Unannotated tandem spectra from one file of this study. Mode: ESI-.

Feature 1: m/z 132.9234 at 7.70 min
1) [132.923] 4
2) [115.921] 100

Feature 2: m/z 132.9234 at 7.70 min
1) [115.921] 100

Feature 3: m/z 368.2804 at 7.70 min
1) [368.278] 100
2) [324.291] 79
3) [281.248] 10
4) [253.254] 27
5) [130.087] 11

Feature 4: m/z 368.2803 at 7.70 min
1) [368.280] 100

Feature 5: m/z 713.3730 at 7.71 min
1) [713.368] 97
2) [677.396] 100
3) [641.419] 54
4) [605.442] 20
5) [311.223] 9
6) [293.212] 4

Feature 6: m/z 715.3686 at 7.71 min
1) [715.369] 100
2) [713.373] 85

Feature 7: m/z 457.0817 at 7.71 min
1) [457.082] 100
2) [455.085] 58

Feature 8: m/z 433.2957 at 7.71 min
1) [433.296] 100

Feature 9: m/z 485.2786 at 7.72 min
1) [485.279] 100
2) [483.273] 9

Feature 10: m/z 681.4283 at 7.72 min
1) [681.428] 100

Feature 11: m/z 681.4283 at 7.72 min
1) [681.422] 76
2) [645.450] 100
3) [643.429] 9
4) [609.474] 76
5) [311.223] 22
6) [297.243] 14

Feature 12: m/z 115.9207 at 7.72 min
1) [115.921] 100
2) [99.926] 19

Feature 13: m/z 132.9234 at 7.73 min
1) [132.923] 9
2) [115.921] 100

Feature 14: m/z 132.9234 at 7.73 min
1) [132.923] 9
2) [115.921] 100

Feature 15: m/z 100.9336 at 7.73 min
1) [100.934] 100
2) [98.939] 4

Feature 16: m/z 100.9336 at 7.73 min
1) [100.934] 11
2) [100.926] 35
3) [99.926] 100

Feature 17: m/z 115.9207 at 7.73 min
1) [115.921] 100
2) [99.926] 19

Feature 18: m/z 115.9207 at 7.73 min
1) [115.921] 100
2) [99.926] 19

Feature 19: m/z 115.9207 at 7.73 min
1) [115.921] 100
2) [99.926] 18

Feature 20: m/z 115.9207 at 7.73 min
1) [115.921] 100
2) [99.926] 19

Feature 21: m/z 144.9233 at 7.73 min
1) [144.923] 100
2) [142.929] 5

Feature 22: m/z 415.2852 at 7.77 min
1) [415.285] 100
2) [343.301] 49

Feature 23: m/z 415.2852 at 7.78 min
1) [415.285] 100

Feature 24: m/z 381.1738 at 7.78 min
1) [381.174] 100
2) [116.929] 30
3) [115.921] 11
4) [99.926] 18

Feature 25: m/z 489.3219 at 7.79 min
1) [413.306] 100

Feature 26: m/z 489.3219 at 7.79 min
1) [489.322] 100

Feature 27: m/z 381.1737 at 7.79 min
1) [381.174] 100
2) [379.179] 5

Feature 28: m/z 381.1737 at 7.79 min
1) [381.174] 100
2) [116.929] 29
3) [115.921] 12
4) [99.926] 19

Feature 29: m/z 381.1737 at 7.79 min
1) [381.174] 82
2) [116.929] 100
3) [115.921] 36
4) [99.926] 60

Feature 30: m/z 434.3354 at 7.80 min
1) [434.336] 100
2) [416.327] 1
3) [372.337] 1
4) [153.999] 4
5) [152.996] 23
6) [78.959] 6

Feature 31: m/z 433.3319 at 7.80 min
1) [415.322] 19
2) [371.292] 63
3) [353.285] 25
4) [343.301] 21
5) [152.996] 100
6) [78.959] 62
7) [60.993] 13

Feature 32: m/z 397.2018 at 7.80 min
1) [397.332] 100
2) [397.202] 22

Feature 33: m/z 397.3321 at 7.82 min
1) [397.332] 100
2) [397.202] 22

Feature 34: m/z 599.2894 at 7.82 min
1) [599.289] 88
2) [411.185] 10
3) [343.049] 7
4) [325.038] 7
5) [255.234] 7
6) [116.929] 100
7) [115.921] 61
8) [99.926] 66

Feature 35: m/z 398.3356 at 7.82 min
1) [398.336] 27
2) [397.332] 100

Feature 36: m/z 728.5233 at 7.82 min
1) [728.523] 100

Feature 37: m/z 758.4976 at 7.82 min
1) [758.498] 100

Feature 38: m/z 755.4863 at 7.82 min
1) [755.487] 100

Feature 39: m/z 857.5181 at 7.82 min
1) [857.518] 100

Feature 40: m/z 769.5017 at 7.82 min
1) [769.502] 100

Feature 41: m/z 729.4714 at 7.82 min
1) [729.471] 100

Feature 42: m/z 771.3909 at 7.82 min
1) [771.391] 62
2) [457.110] 3
3) [281.243] 7
4) [280.237] 14
5) [279.233] 17
6) [196.895] 100
7) [180.900] 6
8) [178.885] 13
9) [78.959] 6

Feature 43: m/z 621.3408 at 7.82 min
1) [621.341] 100

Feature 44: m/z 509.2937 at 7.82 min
1) [509.294] 100
2) [507.296] 3

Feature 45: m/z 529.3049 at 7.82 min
1) [529.305] 100

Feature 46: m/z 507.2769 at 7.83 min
1) [507.277] 100

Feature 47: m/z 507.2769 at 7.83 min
1) [507.278] 100

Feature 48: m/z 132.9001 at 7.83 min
1) [132.900] 100
2) [115.921] 91

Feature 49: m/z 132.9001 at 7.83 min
1) [132.900] 100
2) [115.921] 70

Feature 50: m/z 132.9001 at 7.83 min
1) [132.900] 100
2) [115.921] 74

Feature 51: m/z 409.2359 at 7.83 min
1) [409.236] 100

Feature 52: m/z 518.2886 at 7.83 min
1) [518.289] 100

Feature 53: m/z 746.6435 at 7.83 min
1) [746.644] 100

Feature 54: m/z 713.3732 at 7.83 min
1) [713.373] 100

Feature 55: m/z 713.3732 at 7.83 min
1) [713.364] 70
2) [677.395] 100
3) [641.419] 50
4) [605.443] 19
5) [311.223] 10

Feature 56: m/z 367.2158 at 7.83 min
1) [367.216] 100

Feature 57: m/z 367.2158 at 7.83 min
1) [367.216] 100
2) [96.960] 15

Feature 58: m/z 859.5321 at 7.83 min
1) [859.532] 100

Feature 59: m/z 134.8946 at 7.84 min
1) [134.895] 100
2) [117.919] 1
3) [99.926] 6

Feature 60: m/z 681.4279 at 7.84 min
1) [681.427] 100

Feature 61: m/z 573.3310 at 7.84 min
1) [573.331] 100

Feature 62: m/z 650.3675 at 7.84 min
1) [650.368] 100

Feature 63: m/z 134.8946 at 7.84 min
1) [134.895] 100
2) [99.926] 2

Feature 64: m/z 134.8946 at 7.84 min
1) [134.895] 100
2) [99.926] 2

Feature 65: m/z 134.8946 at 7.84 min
1) [134.895] 100
2) [99.926] 2

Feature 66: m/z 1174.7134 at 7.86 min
1) [1174.713] 100

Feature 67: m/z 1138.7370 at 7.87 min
1) [1138.737] 100

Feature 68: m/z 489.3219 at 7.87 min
1) [489.326] 100
2) [395.296] 7
3) [339.269] 27

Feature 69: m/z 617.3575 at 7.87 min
1) [617.358] 100

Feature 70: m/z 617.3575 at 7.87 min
1) [617.358] 100
2) [96.960] 17

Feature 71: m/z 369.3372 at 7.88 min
1) [369.338] 100
2) [323.332] 2

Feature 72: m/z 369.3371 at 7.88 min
1) [369.338] 100
2) [323.332] 3

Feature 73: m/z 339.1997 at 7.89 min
1) [339.200] 100

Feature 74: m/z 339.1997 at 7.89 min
1) [339.200] 100
2) [321.114] 1
3) [183.012] 4

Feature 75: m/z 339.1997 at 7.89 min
1) [339.200] 100
2) [183.012] 4

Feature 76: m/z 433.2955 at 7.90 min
1) [433.296] 100

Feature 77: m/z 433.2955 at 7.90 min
1) [433.296] 100
2) [371.296] 20
3) [353.285] 2
4) [343.302] 3
5) [171.007] 2
6) [152.996] 45
7) [78.959] 9

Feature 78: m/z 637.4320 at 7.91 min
1) [637.432] 100

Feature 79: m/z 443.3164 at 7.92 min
1) [443.316] 100

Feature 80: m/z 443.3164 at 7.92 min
1) [443.317] 100
2) [59.014] 15

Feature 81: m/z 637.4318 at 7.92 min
1) [637.427] 100
2) [255.233] 18
3) [171.103] 36

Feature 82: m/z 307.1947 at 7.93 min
1) [307.195] 100

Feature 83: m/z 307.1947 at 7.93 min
1) [307.195] 100
2) [96.960] 23

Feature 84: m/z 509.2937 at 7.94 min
1) [509.294] 100

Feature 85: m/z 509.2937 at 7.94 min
1) [509.294] 100
2) [196.895] 4
3) [80.965] 65

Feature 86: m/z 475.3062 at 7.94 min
1) [475.313] 77
2) [447.312] 100
3) [429.301] 84
4) [279.233] 49
5) [59.013] 55

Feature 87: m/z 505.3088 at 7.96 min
1) [505.309] 100

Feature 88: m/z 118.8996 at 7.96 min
1) [118.900] 100
2) [116.905] 10

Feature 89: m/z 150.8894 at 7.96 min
1) [150.889] 100
2) [148.895] 5

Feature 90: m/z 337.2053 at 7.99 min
1) [337.205] 100

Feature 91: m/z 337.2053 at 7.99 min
1) [337.206] 100
2) [96.960] 8

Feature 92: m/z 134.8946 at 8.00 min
1) [134.895] 100
2) [99.926] 2

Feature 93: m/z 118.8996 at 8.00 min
1) [118.900] 100
2) [101.924] 18

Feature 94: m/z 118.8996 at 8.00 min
1) [118.900] 100
2) [101.924] 27

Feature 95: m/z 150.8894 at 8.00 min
1) [150.890] 24
2) [118.900] 100

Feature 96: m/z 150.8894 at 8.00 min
1) [150.890] 27
2) [118.900] 100

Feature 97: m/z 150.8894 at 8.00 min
1) [150.890] 27
2) [118.900] 100
3) [115.921] 3

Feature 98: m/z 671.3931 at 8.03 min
1) [671.389] 100
2) [635.384] 25

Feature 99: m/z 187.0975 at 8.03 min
1) [187.098] 70
2) [125.097] 100

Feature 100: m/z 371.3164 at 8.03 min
1) [371.317] 100
2) [72.993] 14
